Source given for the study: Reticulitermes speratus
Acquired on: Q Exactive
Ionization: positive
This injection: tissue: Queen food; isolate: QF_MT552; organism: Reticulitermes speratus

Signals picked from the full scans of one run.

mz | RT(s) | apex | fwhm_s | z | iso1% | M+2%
451.815 | 3475 | 6.2e4 | 56 | - | - | -
260.034 | 3475 | 5.8e4 | 211 | - | - | -
487.872 | 3475 | 5.8e4 | 66 | - | - | -
615.912 | 3475 | 4.3e4 | 23 | - | - | -
251.185 | 3479 | 1.1e5 | 519 | - | - | -
906.259 | 3479 | 4.2e4 | 99 | - | - | -
304.185 | 3481 | 1.3e5 | 21 | - | - | -
304.193 | 3485 | 2.1e5 | 7 | 1 | 18 | -
304.298 | 3485 | 1.9e5 | 19 | - | - | -
287.171 | 3485 | 6.0e4 | 29 | - | - | -
625.237 | 3485 | 4.4e4 | 180 | - | - | -
304.308 | 3492 | 2.0e5 | 44 | - | - | -
304.199 | 3492 | 1.9e5 | 33 | - | - | -
304.294 | 3492 | 1.0e5 | 8 | - | - | -
304.315 | 3492 | 6.1e4 | 31 | - | - | -
287.274 | 3492 | 5.2e4 | 29 | - | - | -
327.078 | 3494 | 1.3e5 | 647 | - | - | -
287.205 | 3494 | 1.2e5 | 108 | - | - | -
305.236 | 3498 | 7.0e4 | 67 | - | - | -
590.927 | 3502 | 4.4e4 | 102 | - | - | -
304.303 | 3504 | 2.0e5 | 8 | 1 | 12 | -
406.973 | 3505 | 7.8e4 | 24 | - | - | -
541.947 | 3505 | 5.2e4 | 28 | - | - | -
484.898 | 3510 | 5.4e4 | 62 | - | - | -
481.889 | 3510 | 4.9e4 | 31 | - | - | -
304.313 | 3512 | 9.6e4 | 35 | - | - | -
304.179 | 3512 | 9.1e4 | 18 | - | - | -
251.047 | 3512 | 7.2e4 | 116 | - | - | -
555.854 | 3514 | 1.7e5 | 30 | - | - | -
304.322 | 3515 | 4.5e4 | 19 | - | - | -
372.126 | 3517 | 1.5e5 | 250 | - | - | -
304.191 | 3519 | 1.5e5 | 34 | 1 | 20 | -
511.872 | 3519 | 5.7e4 | 116 | - | - | -
251.037 | 3521 | 1.7e5 | 303 | 1 | 13 | -
304.302 | 3521 | 1.2e5 | 19 | - | - | -
330.008 | 3526 | 6.0e4 | 140 | - | - | -
332.279 | 3526 | 5.3e4 | 178 | - | - | -
415.176 | 3530 | 1.2e5 | 250 | - | - | -
304.180 | 3530 | 6.9e4 | 14 | - | - | -
264.145 | 3530 | 5.7e4 | 81 | - | - | -
287.200 | 3530 | 4.6e4 | 10 | - | - | -
395.142 | 3536 | 4.9e4 | 234 | - | - | -
304.306 | 3540 | 1.5e5 | 68 | - | - | -
304.292 | 3542 | 4.5e4 | 11 | - | - | -
304.225 | 3546 | 1.1e5 | 154 | - | - | -
287.276 | 3546 | 4.4e4 | 120 | - | - | -
304.300 | 3553 | 1.2e5 | 14 | - | - | -
285.154 | 3558 | 8.8e4 | 280 | - | - | -
304.187 | 3560 | 1.1e5 | 53 | - | - | -
287.208 | 3560 | 7.6e4 | 25 | - | - | -
304.297 | 3562 | 1.0e5 | 13 | - | - | -
238.064 | 3562 | 4.5e4 | 70 | - | - | -
346.032 | 3562 | 4.4e4 | 100 | - | - | -
304.201 | 3566 | 8.3e4 | 11 | - | - | -
304.292 | 3566 | 6.3e4 | 20 | - | - | -
287.238 | 3568 | 7.7e4 | 7 | - | - | -
420.319 | 3569 | 5.6e4 | 31 | - | - | -
330.264 | 3573 | 7.0e4 | 9 | - | - | -
